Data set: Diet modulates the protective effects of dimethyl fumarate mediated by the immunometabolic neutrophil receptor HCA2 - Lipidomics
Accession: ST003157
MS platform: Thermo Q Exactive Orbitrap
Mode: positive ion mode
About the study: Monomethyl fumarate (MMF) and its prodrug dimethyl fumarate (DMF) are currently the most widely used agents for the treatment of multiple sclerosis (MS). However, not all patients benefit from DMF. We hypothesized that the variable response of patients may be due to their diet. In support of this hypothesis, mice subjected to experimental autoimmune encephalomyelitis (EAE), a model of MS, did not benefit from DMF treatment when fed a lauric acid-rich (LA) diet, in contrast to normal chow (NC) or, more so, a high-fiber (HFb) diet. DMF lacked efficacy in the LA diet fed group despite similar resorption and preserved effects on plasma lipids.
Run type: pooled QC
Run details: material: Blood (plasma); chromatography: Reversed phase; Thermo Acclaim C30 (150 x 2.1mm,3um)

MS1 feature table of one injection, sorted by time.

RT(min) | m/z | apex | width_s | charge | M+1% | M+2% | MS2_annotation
19.67 | 797.661 | 4.7e7 | 14 | 1 | 56 | 16 |
19.67 | 519.440 | 2.9e7 | 11 | 1 | 36 | - |
19.67 | 575.502 | 1.9e7 | 17 | 1 | 43 | - | C37H67O4+
19.72 | 975.739 | 5.0e7 | 17 | 1 | 67 | - |
19.77 | 844.738 | 2.8e8 | 14 | 1 | 57 | 18 | TG 50:4, C53H94O6 [M+NH4]+
19.77 | 849.693 | 5.0e7 | 11 | 1 | 58 | 19 | C53H94NaO6+
19.77 | 573.487 | 2.4e7 | 22 | 1 | 46 | - |
19.77 | 547.471 | 1.9e7 | 19 | 1 | 40 | - | C35H63O4+
19.82 | 875.709 | 7.4e7 | 31 | 1 | 63 | - |
19.86 | 599.503 | 1.4e8 | 14 | 1 | 44 | - |
19.91 | 896.770 | 2.1e9 | 13 | 1 | 63 | 21 | TG 54:6, C57H98O6 [M+NH4]+
19.91 | 901.724 | 2.1e8 | 16 | 1 | 64 | - |
19.91 | 879.744 | 4.7e7 | 13 | 1 | 59 | 16 |
19.91 | 1780.458 | 4.3e7 | 11 | 1 | 127 | 79 |
19.91 | 1775.503 | 3.9e7 | 11 | 1 | 124 | 72 |
19.95 | 996.799 | 5.2e7 | 30 | 1 | 76 | - | C65H106NO6+
19.95 | 1022.816 | 1.9e7 | 13 | 1 | 67 | - |
19.95 | 1830.472 | 1.9e7 | 13 | 1 | 113 | 71 |
19.95 | 1825.519 | 1.4e7 | 13 | 1 | 129 | 88 |
19.99 | 946.785 | 1.1e9 | 11 | 1 | 68 | - |
19.99 | 920.769 | 7.3e8 | 11 | 1 | 64 | - |
19.99 | 870.754 | 5.3e8 | 25 | 1 | 61 | - | TG 52:5, C55H96O6 [M+NH4]+
19.99 | 951.739 | 1.1e8 | 14 | 1 | 64 | - |
19.99 | 597.487 | 1.8e7 | 13 | 1 | 44 | - |
19.99 | 625.518 | 1.7e7 | 22 | - | - | - |
19.99 | 1804.457 | 1.6e7 | 13 | 1 | 125 | 94 |
19.99 | 853.728 | 1.4e7 | 25 | 1 | 61 | 19 |
20.13 | 998.816 | 7.2e7 | 16 | 1 | 72 | - |
20.13 | 858.754 | 5.0e7 | 14 | 1 | 62 | 20 | TG 51:4, C54H96O6 [M+NH4]+
20.13 | 884.770 | 3.7e7 | 14 | 1 | 63 | - |
20.18 | 922.785 | 1.6e9 | 14 | 1 | 64 | - |
20.18 | 972.801 | 2.7e8 | 14 | 1 | 69 | - | TG 60:10, C63H102O6 [M+NH4]+
20.18 | 927.740 | 1.1e8 | 14 | 1 | 65 | - |
20.18 | 1704.427 | 2.5e7 | 11 | 1 | 129 | - |
20.18 | 1699.475 | 2.5e7 | 8 | 1 | 127 | - |
20.18 | 1678.413 | 2.3e7 | 8 | - | - | - |
20.18 | 977.756 | 1.9e7 | 24 | 1 | 73 | - |
20.18 | 1801.520 | 1.6e7 | 11 | 1 | 100 | - |
20.18 | 1807.476 | 1.5e7 | 19 | - | - | - |
20.22 | 794.723 | 9.1e8 | 11 | 1 | 55 | 16 |
20.22 | 820.739 | 7.5e8 | 13 | 1 | 56 | 17 | TG 48:2, C51H94O6 [M+NH4]+
20.22 | 768.708 | 4.9e8 | 11 | 1 | 53 | 14 |
20.22 | 521.456 | 1.2e8 | 11 | 1 | 38 | - | C33H61O4+
20.22 | 495.440 | 1.1e8 | 11 | 1 | 33 | 6 |
20.22 | 549.488 | 9.6e7 | 13 | 1 | 37 | - |
20.22 | 799.678 | 7.3e7 | 11 | 1 | 55 | 16 |
20.22 | 523.472 | 6.7e7 | 13 | 1 | 37 | - | C33H64O5 [M+H-H2O]+
20.22 | 825.694 | 5.7e7 | 14 | 1 | 54 | 15 | C51H94O6 [M+Na]+
20.22 | 551.504 | 5.0e7 | 11 | 1 | 39 | - |
20.22 | 773.663 | 4.6e7 | 11 | 1 | 54 | - |
20.22 | 578.522 | 4.0e7 | 11 | 1 | 17 | - |
20.22 | 1571.413 | 3.3e7 | 11 | 1 | 105 | 59 |
20.22 | 1576.367 | 2.8e7 | 11 | 1 | 111 | 61 |
20.22 | 1597.428 | 2.7e7 | 11 | 1 | 118 | 64 |
20.22 | 1602.383 | 2.7e7 | 11 | 1 | 106 | 69 |
20.22 | 623.503 | 2.3e7 | 11 | 1 | 50 | - |
20.22 | 1673.460 | 2.1e7 | 11 | 1 | 123 | - |
20.22 | 1730.443 | 1.6e7 | 11 | 1 | 100 | - |
20.22 | 1725.489 | 1.5e7 | 11 | 1 | 125 | - |
20.27 | 846.755 | 1.3e9 | 14 | 1 | 59 | 19 | TG 50:3, C53H96O6 [M+NH4]+
20.27 | 851.709 | 8.1e7 | 11 | 1 | 67 | 17 |
20.27 | 547.472 | 5.3e7 | 11 | 1 | 31 | - |
20.27 | 1623.444 | 3.3e7 | 11 | 1 | 112 | 61 |
20.27 | 1649.457 | 3.1e7 | 11 | 1 | 99 | 56 |
20.27 | 1654.412 | 2.7e7 | 11 | 1 | 100 | 63 |
20.27 | 1628.398 | 2.7e7 | 11 | 1 | 113 | 78 |
20.27 | 1680.426 | 2.5e7 | 13 | 1 | 113 | 58 |
20.27 | 1751.506 | 1.6e7 | 11 | 1 | 103 | - |
20.27 | 1024.832 | 1.5e7 | 14 | 1 | 65 | - | C67H110NO6+
20.27 | 1756.452 | 1.4e7 | 33 | 1 | 110 | - |
20.31 | 573.487 | 6.5e7 | 11 | 1 | 40 | - |
20.31 | 1701.488 | 2.9e7 | 19 | 1 | 110 | 75 |
20.31 | 1706.441 | 2.3e7 | 19 | 1 | 117 | 68 |
20.36 | 898.786 | 3.3e9 | 14 | 1 | 62 | - |
20.36 | 575.503 | 2.4e8 | 16 | 1 | 43 | - | C37H67O4+
20.36 | 601.519 | 2.0e8 | 16 | 1 | 44 | - |
20.36 | 903.740 | 1.5e8 | 22 | 1 | 59 | - | C57H100O6 [M+Na]+
20.36 | 1753.522 | 1.1e8 | 14 | 1 | 122 | 77 |
20.36 | 1727.506 | 8.3e7 | 14 | 1 | 115 | 71 |
20.36 | 1732.460 | 4.3e7 | 14 | 1 | 120 | 80 |
20.36 | 882.762 | 3.2e7 | 14 | 1 | 32 | - |
20.41 | 872.771 | 3.6e9 | 14 | 1 | 60 | 20 |
20.41 | 948.801 | 5.5e8 | 16 | 1 | 67 | - |
20.41 | 599.503 | 2.1e8 | 14 | 1 | 42 | - |
20.41 | 877.725 | 1.6e8 | 16 | 1 | 61 | - |
20.41 | 855.745 | 7.0e7 | 11 | 1 | 66 | 21 |
20.41 | 1758.475 | 5.5e7 | 16 | 1 | 131 | 83 |
20.41 | 1779.535 | 5.0e7 | 14 | 1 | 115 | 73 |
20.41 | 1784.489 | 3.0e7 | 22 | 1 | 105 | 65 |
20.41 | 1803.538 | 2.0e7 | 16 | 1 | 130 | - |
20.41 | 1808.486 | 1.4e7 | 16 | 1 | 120 | - |
20.45 | 974.815 | 1.0e8 | 30 | 1 | 64 | - | C63H108NO6+
20.45 | 953.756 | 2.7e7 | 22 | 1 | 80 | - |
20.45 | 910.785 | 2.3e7 | 20 | 1 | 54 | - | C58H104NO6+
20.50 | 808.739 | 2.3e7 | 11 | 1 | 52 | - |
20.54 | 860.771 | 1.5e8 | 11 | 1 | 59 | 18 | TG 51:3, C54H98O6 [M+NH4]+
20.54 | 1000.832 | 4.9e7 | 14 | 1 | 77 | 27 |
20.54 | 865.726 | 1.6e7 | 11 | 1 | 51 | - |
20.59 | 924.801 | 1.3e9 | 14 | 1 | 66 | - |
20.59 | 929.756 | 1.2e8 | 11 | 1 | 64 | - |
20.59 | 886.786 | 9.8e7 | 14 | 1 | 63 | - | TG 53:4, C56H100O6 [M+NH4]+
20.59 | 625.519 | 2.9e7 | 11 | 1 | 43 | - |
20.59 | 1806.555 | 2.8e7 | 19 | 1 | 68 | - |
20.59 | 955.770 | 2.7e7 | 17 | 1 | 60 | - |
20.59 | 1810.503 | 2.5e7 | 17 | 1 | 115 | 84 |
20.59 | 1831.563 | 1.4e7 | 20 | 1 | 113 | 81 |
20.64 | 950.816 | 2.9e8 | 25 | 1 | 68 | - |
20.64 | 834.754 | 8.3e7 | 19 | 1 | 58 | 17 | TG 49:2, C52H96O6 [M+NH4]+
20.64 | 976.831 | 8.3e7 | 25 | 1 | 66 | - | TG 60:8, C63H106O6 [M+NH4]+
20.64 | 1665.490 | 3.7e7 | 11 | - | - | - |
20.64 | 912.800 | 2.3e7 | 25 | 1 | 65 | - | TG 55:5, C58H102O6 [M+NH4]+
20.64 | 1729.521 | 2.1e7 | 8 | 1 | 114 | - |
20.64 | 1715.504 | 1.4e7 | 8 | 1 | 109 | 78 |
20.68 | 848.771 | 2.1e9 | 16 | 1 | 58 | 19 | TG 50:2, C53H98O6 [M+NH4]+
20.68 | 829.799 | 1.2e9 | 11 | 1 | 56 | 16 |
20.68 | 822.755 | 9.2e8 | 13 | 1 | 57 | 16 |
20.68 | 570.547 | 2.2e8 | 11 | 1 | 38 | - |
20.68 | 549.488 | 2.2e8 | 11 | 1 | 42 | - |
20.68 | 523.472 | 1.2e8 | 11 | 1 | 35 | 7 |
20.68 | 853.725 | 8.7e7 | 16 | 1 | 58 | - | C53H98O6 [M+Na]+
20.68 | 1653.492 | 5.6e7 | 11 | 1 | 97 | 58 |
20.68 | 1684.459 | 3.9e7 | 16 | 1 | 94 | 45 |
20.68 | 827.711 | 3.7e7 | 11 | 1 | 60 | - | C51H96O6 [M+Na]+
20.68 | 1756.541 | 2.8e7 | 11 | - | - | - |
20.68 | 1658.445 | 2.6e7 | 8 | 1 | 111 | - |
20.68 | 1627.473 | 2.1e7 | 8 | 1 | 123 | 63 |
20.68 | 1691.505 | 1.7e7 | 16 | 1 | 119 | - |
20.68 | 1713.579 | 1.5e7 | 11 | - | - | - |
20.73 | 577.519 | 2.5e8 | 13 | 1 | 41 | 9 |
20.73 | 796.739 | 1.4e8 | 13 | 1 | 57 | 13 | TG 46:0, C49H94O6 [M+NH4]+
20.73 | 1705.523 | 1.1e8 | 13 | 1 | 121 | 82 |
20.73 | 1679.507 | 7.2e7 | 16 | 1 | 111 | 66 |
20.73 | 1710.474 | 3.5e7 | 13 | 1 | 120 | 70 |
20.73 | 1686.558 | 2.9e7 | 11 | 1 | 135 | 86 |
20.73 | 1782.556 | 2.1e7 | 13 | - | - | - |
20.77 | 874.787 | 4.6e9 | 11 | 1 | 61 | 20 |
20.77 | 900.801 | 2.4e9 | 19 | 1 | 61 | - |
20.77 | 601.519 | 3.6e8 | 11 | 1 | 39 | - | C39H70O5 [M+H-H2O]+
20.77 | 575.503 | 3.0e8 | 13 | 1 | 41 | - | C37H67O4+
20.77 | 1731.538 | 1.8e8 | 11 | 1 | 121 | 76 |
20.77 | 879.741 | 1.6e8 | 16 | 1 | 57 | - | C55H100O6 [M+Na]+
20.77 | 1757.553 | 1.2e8 | 11 | 1 | 121 | 77 |
20.77 | 1736.490 | 6.4e7 | 14 | 1 | 119 | 70 |
20.77 | 551.503 | 4.5e7 | 19 | 1 | 42 | - |
20.77 | 1783.567 | 4.3e7 | 14 | 1 | 126 | 71 |
20.77 | 857.760 | 3.5e7 | 11 | 1 | 60 | - |
20.77 | 875.879 | 1.6e7 | 11 | - | - | - |
20.82 | 1762.505 | 4.6e7 | 14 | 1 | 130 | 81 |
20.82 | 884.780 | 1.4e7 | 19 | - | - | - |
20.86 | 905.756 | 1.2e8 | 19 | 1 | 60 | - |
20.86 | 599.503 | 2.0e7 | 11 | - | - | - |
20.86 | 1788.522 | 2.0e7 | 16 | 1 | 144 | 83 |
20.91 | 926.817 | 7.8e8 | 16 | 1 | 65 | - |
20.91 | 862.787 | 1.8e8 | 11 | 1 | 58 | 19 |
20.91 | 836.771 | 6.1e7 | 11 | 1 | 59 | - | TG 49:1, C52H98O6 [M+NH4]+
20.91 | 688.603 | 3.4e7 | 11 | 1 | 48 | - | CE 20:5, C47H74O2 [M+NH4]+
20.91 | 627.535 | 2.0e7 | 16 | 1 | 45 | - |
20.91 | 563.503 | 1.5e7 | 11 | - | - | - |
20.95 | 952.832 | 3.3e8 | 14 | 1 | 67 | - | C61H110NO6+
20.95 | 888.802 | 1.7e8 | 14 | 1 | 62 | 21 | TG 53:3, C56H102O6 [M+NH4]+
20.95 | 978.848 | 8.5e7 | 11 | 1 | 67 | 25 |
20.95 | 931.771 | 7.3e7 | 14 | 1 | 66 | - |
20.95 | 914.816 | 4.6e7 | 11 | 1 | 70 | - | TG 55:4, C58H104O6 [M+NH4]+
20.95 | 957.788 | 3.7e7 | 11 | 1 | 71 | 23 |
20.95 | 810.755 | 1.8e7 | 14 | 1 | 58 | - |
21.00 | 714.619 | 1.2e9 | 8 | 1 | 55 | 15 |
21.00 | 719.573 | 1.6e8 | 8 | - | - | - |
21.00 | 907.771 | 1.5e8 | 19 | 1 | 68 | - |
21.00 | 1283.141 | 4.4e7 | 8 | - | - | - |
21.00 | 697.592 | 3.3e7 | 8 | 1 | 50 | - |
21.05 | 603.535 | 4.9e8 | 14 | 1 | 43 | 9 |
21.05 | 1573.387 | 3.0e7 | 11 | 1 | 124 | 73 |
21.05 | 859.776 | 2.2e7 | 11 | 1 | 55 | 24 | C55H102O6 [M+H]+
21.09 | 876.802 | 5.6e9 | 11 | 1 | 60 | 19 | TG 52:2, C55H102O6 [M+NH4]+
21.09 | 902.817 | 2.0e9 | 17 | 1 | 65 | 22 |
21.09 | 850.787 | 1.3e9 | 11 | 1 | 58 | 18 |
21.09 | 577.519 | 7.1e8 | 11 | 1 | 40 | 10 | C37H69O4+
21.09 | 881.756 | 2.2e8 | 17 | 1 | 68 | 20 |
21.09 | 1735.569 | 1.5e8 | 11 | 1 | 131 | 83 |
21.09 | 551.503 | 9.9e7 | 14 | 1 | 38 | 9 | C35H67O4+
21.09 | 1740.523 | 7.9e7 | 11 | 1 | 141 | 80 |
21.09 | 1709.554 | 7.1e7 | 14 | - | - | - |
21.09 | 1761.585 | 6.6e7 | 11 | 1 | 128 | 84 |
21.09 | 1766.538 | 4.4e7 | 11 | 1 | 106 | 68 |
21.09 | 1714.508 | 4.0e7 | 16 | 1 | 102 | - |
21.09 | 1787.599 | 2.5e7 | 11 | 1 | 111 | 73 |
21.09 | 1792.552 | 1.6e7 | 14 | 1 | 119 | 85 |
21.14 | 928.831 | 4.0e8 | 14 | 1 | 63 | - | TG 56:4, C59H106O6 [M+NH4]+
21.14 | 824.770 | 1.7e8 | 11 | 1 | 59 | 18 |
21.14 | 664.603 | 7.9e7 | 8 | 1 | 52 | 12 |
21.14 | 855.742 | 5.9e7 | 14 | 1 | 54 | 19 |
21.14 | 1311.172 | 4.0e7 | 14 | - | - | - |
21.14 | 933.787 | 2.7e7 | 14 | 1 | 65 | - |
21.14 | 629.550 | 2.2e7 | 11 | 1 | 44 | - |
21.18 | 1337.188 | 1.3e8 | 8 | 1 | 103 | - |
21.18 | 954.847 | 8.0e7 | 16 | 1 | 64 | - |
21.18 | 1549.382 | 1.6e7 | 14 | 1 | 133 | 63 |
21.23 | 690.619 | 2.7e9 | 14 | 1 | 53 | 14 | CE 20:4, C47H76O2 [M+NH4]+
21.23 | 1363.205 | 2.1e9 | 14 | 1 | 106 | 54 |
21.23 | 673.592 | 9.8e7 | 11 | 1 | 57 | 13 |
